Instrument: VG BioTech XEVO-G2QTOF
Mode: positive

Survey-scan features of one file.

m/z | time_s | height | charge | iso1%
411.174 | 272 | 8.0e2 | - | -
739.354 | 272 | 7.3e2 | - | -
158.006 | 272 | 4.4e2 | - | -
112.018 | 272 | 3.6e2 | - | -
592.311 | 272 | 5.0e2 | - | -
374.227 | 273 | 6.9e2 | - | -
739.370 | 273 | 3.9e2 | - | -
567.229 | 273 | 4.4e2 | - | -
576.275 | 273 | 4.4e2 | - | -
157.999 | 273 | 3.9e2 | - | -
626.291 | 273 | 5.0e2 | - | -
594.300 | 273 | 4.7e2 | - | -
551.236 | 273 | 7.9e2 | - | -
608.295 | 273 | 4.8e2 | - | -
130.969 | 273 | 4.4e2 | - | -
251.128 | 274 | 3.8e2 | - | -
575.284 | 274 | 3.5e2 | - | -
233.119 | 274 | 5.7e2 | - | -
607.286 | 274 | 5.3e2 | - | -
583.240 | 274 | 4.4e2 | - | -
574.296 | 274 | 5.9e2 | 1 | 50
574.283 | 274 | 9.6e2 | - | -
567.219 | 274 | 5.0e2 | - | -
177.051 | 274 | 4.1e2 | - | -
110.020 | 274 | 4.3e2 | - | -
625.266 | 275 | 4.3e2 | - | -
583.220 | 275 | 9.7e2 | - | -
607.276 | 275 | 6.7e2 | - | -
167.067 | 275 | 5.3e2 | - | -
549.214 | 275 | 9.3e2 | - | -
177.054 | 275 | 7.7e2 | - | -
739.353 | 275 | 3.9e2 | - | -
443.306 | 275 | 3.8e2 | - | -
593.301 | 275 | 7.6e2 | - | -
443.315 | 275 | 4.3e2 | - | -
607.268 | 275 | 4.4e2 | - | -
574.274 | 275 | 7.2e2 | 1 | 46
110.019 | 276 | 4.0e2 | - | -
167.071 | 276 | 5.0e2 | - | -
607.279 | 276 | 3.9e2 | - | -
583.210 | 276 | 7.5e2 | - | -
547.191 | 276 | 7.2e2 | - | -
278.133 | 276 | 3.6e2 | - | -
593.277 | 276 | 8.8e2 | - | -
423.206 | 276 | 7.3e2 | - | -
608.792 | 276 | 6.5e2 | - | -
625.287 | 276 | 5.2e2 | - | -
593.284 | 277 | 1.1e3 | - | -
547.200 | 277 | 6.4e2 | - | -
167.068 | 277 | 3.8e2 | - | -
169.976 | 277 | 3.6e2 | - | -
125.095 | 277 | 4.2e2 | - | -
1215.565 | 277 | 3.6e2 | - | -
277.629 | 277 | 8.4e2 | - | -
549.221 | 277 | 5.9e2 | - | -
286.637 | 277 | 1.1e3 | - | -
451.240 | 277 | 4.1e2 | - | -
1215.583 | 277 | 4.9e2 | 1 | 52
295.646 | 277 | 3.6e2 | - | -
295.642 | 278 | 5.2e2 | - | -
287.138 | 278 | 5.5e2 | - | -
277.632 | 278 | 6.6e2 | - | -
451.250 | 278 | 3.7e2 | - | -
606.272 | 278 | 4.1e2 | - | -
549.219 | 278 | 4.7e2 | - | -
130.966 | 279 | 3.9e2 | - | -
573.275 | 279 | 3.6e2 | - | -
423.250 | 279 | 3.6e2 | - | -
119.086 | 279 | 6.9e2 | - | -
505.202 | 279 | 4.8e2 | - | -
573.269 | 279 | 3.9e2 | - | -
576.301 | 279 | 1.0e3 | - | -
594.310 | 279 | 1.0e3 | 1 | 36
177.056 | 279 | 6.0e2 | - | -
111.020 | 279 | 7.3e2 | - | -
423.113 | 280 | 4.5e2 | - | -
794.347 | 280 | 3.8e2 | - | -
572.280 | 280 | 4.2e2 | - | -
630.202 | 280 | 5.3e2 | 1 | 47
175.147 | 280 | 7.6e2 | - | -
576.296 | 280 | 7.8e2 | 1 | 41
594.320 | 280 | 6.6e2 | - | -
591.300 | 280 | 5.5e2 | - | -
169.976 | 280 | 3.6e2 | - | -
592.282 | 281 | 9.9e2 | - | -
457.211 | 281 | 5.1e2 | - | -
423.289 | 281 | 4.5e2 | - | -
594.304 | 281 | 6.9e2 | - | -
110.020 | 281 | 3.7e2 | - | -
441.300 | 281 | 7.3e2 | - | -
609.282 | 281 | 4.6e2 | - | -
345.241 | 281 | 6.5e2 | - | -
253.145 | 281 | 4.9e2 | - | -
567.224 | 282 | 5.3e2 | 1 | 18
453.260 | 282 | 5.6e2 | - | -
327.232 | 282 | 5.2e2 | - | -
567.209 | 282 | 3.5e2 | - | -
552.249 | 283 | 6.3e2 | - | -
342.148 | 283 | 5.8e2 | - | -
365.135 | 283 | 4.8e2 | - | -
125.098 | 283 | 3.7e2 | - | -
719.327 | 283 | 9.1e2 | 1 | 38
143.070 | 283 | 5.0e2 | - | -
569.245 | 283 | 3.8e2 | - | -
739.340 | 283 | 1.0e3 | - | -
342.154 | 283 | 8.3e2 | - | -
590.277 | 283 | 4.9e2 | - | -
169.976 | 283 | 3.9e2 | - | -
720.334 | 283 | 3.7e2 | - | -
365.143 | 284 | 7.1e2 | - | -
567.236 | 284 | 5.5e2 | - | -
754.327 | 284 | 5.8e2 | - | -
408.259 | 284 | 3.9e2 | - | -
719.314 | 284 | 6.0e2 | - | -
534.227 | 284 | 5.3e2 | - | -
533.211 | 284 | 6.9e2 | - | -
125.095 | 284 | 3.9e2 | - | -
533.230 | 284 | 5.6e2 | - | -
422.186 | 285 | 5.7e2 | - | -
459.211 | 285 | 3.6e2 | - | -
158.002 | 285 | 5.5e2 | - | -
738.326 | 285 | 6.3e2 | - | -
754.334 | 285 | 3.8e2 | 1 | 50
533.220 | 285 | 4.9e2 | - | -
210.156 | 285 | 4.4e2 | - | -
737.350 | 285 | 7.0e2 | - | -
137.095 | 285 | 4.8e2 | - | -
609.293 | 286 | 4.2e2 | - | -
610.299 | 286 | 7.3e2 | - | -
738.337 | 286 | 3.9e2 | - | -
459.218 | 286 | 3.7e2 | - | -
487.265 | 286 | 4.2e2 | - | -
611.308 | 286 | 4.6e2 | - | -
177.054 | 286 | 7.8e2 | - | -
502.261 | 286 | 7.5e2 | - | -
454.269 | 287 | 5.8e2 | - | -
170.091 | 287 | 6.4e2 | - | -
435.255 | 287 | 5.2e2 | - | -
551.237 | 287 | 5.3e2 | 1 | 41
187.098 | 287 | 6.9e2 | - | -
487.278 | 287 | 3.7e2 | - | -
611.319 | 287 | 5.0e2 | - | -
425.290 | 287 | 4.0e2 | - | -
141.091 | 287 | 4.2e2 | - | -
590.263 | 287 | 3.7e2 | - | -
123.079 | 287 | 4.5e2 | - | -
170.084 | 287 | 4.7e2 | - | -
590.286 | 288 | 6.4e2 | - | -
487.266 | 288 | 6.2e2 | - | -
551.229 | 288 | 5.7e2 | - | -
209.159 | 288 | 3.9e2 | - | -
489.283 | 288 | 7.1e2 | - | -
472.283 | 288 | 6.7e2 | - | -
151.079 | 288 | 5.8e2 | - | -
609.301 | 288 | 3.8e2 | - | -
170.088 | 288 | 6.1e2 | - | -
425.268 | 288 | 4.8e2 | - | -
533.211 | 288 | 3.8e2 | - | -
435.255 | 288 | 6.1e2 | - | -
395.337 | 288 | 3.5e2 | - | -
187.096 | 288 | 8.9e2 | - | -
151.075 | 288 | 8.6e2 | - | -
209.153 | 288 | 5.8e2 | - | -
151.079 | 288 | 4.0e2 | - | -
551.237 | 288 | 4.7e2 | - | -
489.279 | 288 | 4.4e2 | - | -
737.336 | 289 | 4.6e2 | 1 | 39
454.274 | 289 | 3.9e2 | - | -
607.296 | 289 | 3.8e2 | - | -
721.340 | 289 | 6.7e2 | - | -
299.166 | 289 | 5.1e2 | - | -
327.232 | 289 | 6.9e2 | - | -
151.073 | 289 | 4.0e2 | - | -
123.083 | 289 | 3.8e2 | - | -
988.493 | 289 | 3.5e2 | - | -
441.290 | 289 | 6.2e2 | - | -
569.258 | 289 | 5.8e2 | - | -
405.276 | 289 | 4.1e2 | - | -
453.258 | 290 | 5.6e2 | - | -
158.961 | 290 | 8.2e2 | - | -
442.304 | 290 | 3.9e2 | - | -
327.240 | 290 | 4.4e2 | - | -
574.286 | 290 | 6.2e2 | - | -
737.325 | 290 | 4.4e2 | - | -
442.297 | 290 | 4.1e2 | - | -
327.232 | 290 | 9.0e2 | - | -
440.200 | 290 | 4.9e2 | - | -
459.314 | 290 | 4.7e2 | - | -
721.323 | 290 | 3.7e2 | - | -
405.284 | 291 | 5.1e2 | - | -
345.242 | 291 | 6.8e2 | 1 | 23
551.232 | 291 | 5.6e2 | 1 | 29
574.278 | 291 | 4.8e2 | - | -
405.277 | 291 | 8.2e2 | - | -
621.367 | 291 | 4.9e2 | - | -
309.221 | 291 | 5.2e2 | - | -
495.161 | 291 | 4.1e2 | - | -
739.348 | 291 | 4.0e2 | 1 | 56
213.148 | 291 | 6.7e2 | - | -
610.293 | 291 | 3.6e2 | - | -
127.039 | 291 | 3.6e2 | - | -
604.360 | 291 | 3.9e2 | - | -
621.357 | 292 | 4.4e2 | 1 | 48
603.359 | 292 | 9.4e2 | - | -
133.101 | 292 | 6.6e2 | - | -
457.202 | 292 | 9.8e2 | - | -
421.185 | 292 | 5.3e2 | - | -
1068.512 | 292 | 4.0e2 | - | -
136.121 | 292 | 4.4e2 | - | -
481.204 | 292 | 4.7e2 | - | -
439.193 | 292 | 9.4e2 | - | -
441.212 | 292 | 6.4e2 | 1 | 36
594.296 | 292 | 6.0e2 | - | -
551.243 | 292 | 4.1e2 | - | -
537.254 | 292 | 4.0e2 | 1 | 23
137.096 | 293 | 4.2e2 | - | -
109.101 | 293 | 9.2e2 | - | -
593.318 | 293 | 4.5e2 | - | -
608.280 | 293 | 4.4e2 | - | -
176.151 | 293 | 6.3e2 | - | -
970.346 | 293 | 4.3e2 | - | -
498.180 | 293 | 9.5e2 | 1 | 48
423.197 | 293 | 9.2e2 | - | -
610.314 | 293 | 5.7e2 | - | -
955.390 | 293 | 4.4e2 | - | -
441.297 | 293 | 7.7e2 | - | -
512.136 | 293 | 6.0e2 | - | -
513.138 | 293 | 4.1e2 | - | -
917.414 | 294 | 3.9e2 | - | -
423.205 | 294 | 6.7e2 | 1 | 31
441.301 | 294 | 5.8e2 | - | -
917.460 | 294 | 4.9e2 | 1 | 32
610.284 | 294 | 3.9e2 | - | -
505.289 | 294 | 3.9e2 | 1 | 36
481.198 | 294 | 4.5e2 | - | -
610.305 | 294 | 5.2e2 | - | -
498.187 | 294 | 4.7e2 | - | -
481.205 | 294 | 3.6e2 | - | -
177.054 | 294 | 7.3e2 | - | -
365.148 | 294 | 4.3e2 | - | -
469.266 | 294 | 3.5e2 | - | -
606.283 | 295 | 3.9e2 | - | -
484.279 | 295 | 4.3e2 | - | -
609.291 | 295 | 9.1e2 | - | -
425.166 | 295 | 4.9e2 | - | -
345.249 | 295 | 4.5e2 | - | -
345.235 | 295 | 3.7e2 | - | -
487.272 | 295 | 5.5e2 | - | -
593.311 | 295 | 4.3e2 | - | -
287.054 | 295 | 3.5e2 | - | -
461.238 | 295 | 6.1e2 | - | -
469.259 | 295 | 5.4e2 | 1 | 34
283.169 | 295 | 3.8e2 | - | -
328.238 | 295 | 3.6e2 | - | -
565.211 | 295 | 6.1e2 | - | -
187.097 | 295 | 4.4e2 | - | -
547.205 | 296 | 6.7e2 | - | -
585.238 | 296 | 5.5e2 | - | -
609.283 | 296 | 3.8e2 | - | -
549.214 | 296 | 6.0e2 | - | -
135.115 | 296 | 5.1e2 | - | -
158.006 | 296 | 4.9e2 | - | -
191.143 | 296 | 7.5e2 | - | -
425.309 | 296 | 4.1e2 | - | -
111.023 | 296 | 4.6e2 | - | -
547.197 | 296 | 6.0e2 | - | -
407.294 | 296 | 4.0e2 | - | -
549.220 | 297 | 5.3e2 | 1 | 43
547.205 | 297 | 5.8e2 | - | -
590.285 | 297 | 3.7e2 | - | -
592.289 | 297 | 5.3e2 | - | -
425.270 | 298 | 8.7e2 | 1 | 24
267.177 | 298 | 4.9e2 | - | -
424.294 | 298 | 5.4e2 | - | -
792.345 | 298 | 8.1e2 | 1 | 43
813.357 | 298 | 6.6e2 | 1 | 27
793.332 | 298 | 3.7e2 | - | -
792.335 | 298 | 1.0e3 | 1 | 33
753.341 | 298 | 5.6e2 | - | -
626.308 | 298 | 3.7e2 | - | -
346.246 | 299 | 5.6e2 | - | -
453.266 | 299 | 5.5e2 | 1 | 43
379.164 | 299 | 4.9e2 | - | -
267.174 | 299 | 4.8e2 | - | -
737.335 | 299 | 4.5e2 | - | -
645.357 | 299 | 6.2e2 | - | -
576.315 | 299 | 5.3e2 | - | -
425.296 | 299 | 4.2e2 | - | -
794.353 | 299 | 7.3e2 | 1 | 39
1467.715 | 299 | 7.1e2 | - | -
125.095 | 299 | 5.4e2 | - | -
627.339 | 299 | 3.8e2 | - | -
754.326 | 299 | 9.5e2 | - | -
459.224 | 299 | 9.4e2 | - | -
378.661 | 299 | 7.6e2 | - | -
789.427 | 299 | 5.3e2 | - | -
881.408 | 299 | 4.9e2 | - | -
460.312 | 299 | 4.8e2 | - | -
553.253 | 299 | 4.7e2 | - | -
1468.740 | 299 | 3.8e2 | - | -
123.079 | 299 | 3.8e2 | - | -
789.399 | 299 | 5.3e2 | - | -
646.379 | 299 | 4.2e2 | - | -
577.303 | 299 | 3.9e2 | - | -
420.185 | 299 | 1.0e3 | - | -
608.285 | 299 | 7.2e2 | 1 | 22
567.228 | 299 | 6.4e2 | - | -
299.237 | 299 | 6.3e2 | - | -
1466.743 | 299 | 4.9e2 | - | -
309.225 | 299 | 1.1e3 | 1 | 21
645.367 | 299 | 9.6e2 | - | -
460.321 | 299 | 4.0e2 | - | -
790.404 | 299 | 3.5e2 | - | -
1466.715 | 300 | 8.7e2 | - | -
576.298 | 300 | 8.5e2 | - | -
406.281 | 300 | 6.1e2 | - | -
109.028 | 300 | 3.8e2 | - | -
285.628 | 300 | 3.7e2 | - | -
807.413 | 300 | 1.0e3 | 1 | 57
328.236 | 300 | 8.5e2 | - | -
251.178 | 300 | 5.3e2 | - | -
269.193 | 300 | 3.6e2 | - | -
127.039 | 300 | 7.3e2 | - | -
645.346 | 300 | 4.5e2 | - | -
636.298 | 300 | 4.0e2 | - | -
379.160 | 300 | 3.7e2 | - | -
533.223 | 300 | 3.5e2 | - | -
294.635 | 300 | 4.5e2 | - | -
251.181 | 300 | 5.2e2 | - | -
789.412 | 300 | 6.4e2 | 1 | 46
453.257 | 300 | 6.0e2 | - | -
721.331 | 300 | 5.5e2 | 1 | 32
627.346 | 300 | 4.5e2 | - | -
739.354 | 300 | 3.7e2 | - | -
826.439 | 300 | 6.6e2 | - | -
427.321 | 300 | 4.6e2 | - | -
367.125 | 300 | 4.2e2 | - | -
440.196 | 301 | 5.4e2 | - | -
427.314 | 301 | 3.9e2 | - | -
646.366 | 301 | 3.9e2 | - | -
328.238 | 301 | 5.9e2 | - | -
437.269 | 301 | 4.6e2 | 1 | 38
721.343 | 301 | 4.6e2 | - | -
735.325 | 301 | 3.8e2 | - | -
350.152 | 301 | 3.8e2 | - | -
740.342 | 301 | 3.6e2 | - | -
459.228 | 301 | 3.7e2 | - | -
567.233 | 301 | 1.0e3 | - | -
328.233 | 302 | 3.6e2 | - | -
127.041 | 302 | 5.2e2 | - | -
453.260 | 302 | 4.7e2 | - | -
549.217 | 302 | 4.1e2 | - | -
1029.492 | 302 | 3.6e2 | 1 | 48
739.355 | 302 | 7.6e2 | - | -
567.220 | 302 | 4.7e2 | - | -
756.328 | 302 | 4.2e2 | - | -
457.296 | 302 | 3.8e2 | - | -
568.228 | 302 | 3.7e2 | - | -
609.279 | 302 | 4.3e2 | - | -
404.184 | 303 | 4.1e2 | - | -
590.279 | 303 | 6.5e2 | - | -
130.966 | 303 | 3.6e2 | - | -
583.218 | 303 | 4.3e2 | - | -
609.297 | 303 | 6.5e2 | - | -
590.289 | 303 | 4.6e2 | - | -
719.322 | 303 | 3.8e2 | - | -
551.220 | 304 | 8.5e2 | 1 | 51
459.318 | 304 | 4.2e2 | - | -
738.354 | 304 | 1.0e3 | - | -
609.290 | 304 | 7.3e2 | - | -
441.306 | 304 | 7.2e2 | 1 | 36
535.217 | 304 | 5.2e2 | - | -
624.296 | 304 | 3.5e2 | - | -
610.306 | 304 | 3.9e2 | - | -
590.271 | 304 | 3.9e2 | - | -
755.334 | 304 | 3.6e2 | - | -
435.260 | 304 | 6.6e2 | - | -
739.319 | 304 | 4.7e2 | - | -
593.296 | 304 | 4.1e2 | 1 | 59
125.095 | 304 | 4.0e2 | - | -
552.242 | 304 | 4.9e2 | - | -
795.359 | 305 | 8.3e2 | - | -
435.247 | 305 | 6.6e2 | - | -
569.237 | 305 | 6.4e2 | - | -
177.054 | 305 | 8.3e2 | - | -
754.316 | 305 | 4.2e2 | - | -
459.309 | 305 | 6.4e2 | - | -
608.267 | 305 | 4.5e2 | - | -
739.330 | 305 | 1.1e3 | 1 | 44
567.221 | 305 | 6.4e2 | - | -
435.253 | 305 | 5.1e2 | - | -
549.223 | 306 | 3.7e2 | - | -
158.002 | 306 | 6.2e2 | - | -
574.295 | 306 | 3.8e2 | - | -
795.348 | 306 | 3.7e2 | - | -
381.136 | 306 | 5.0e2 | - | -
469.249 | 306 | 3.7e2 | - | -
608.297 | 306 | 4.9e2 | - | -
739.331 | 306 | 9.2e2 | - | -
567.227 | 307 | 7.6e2 | - | -
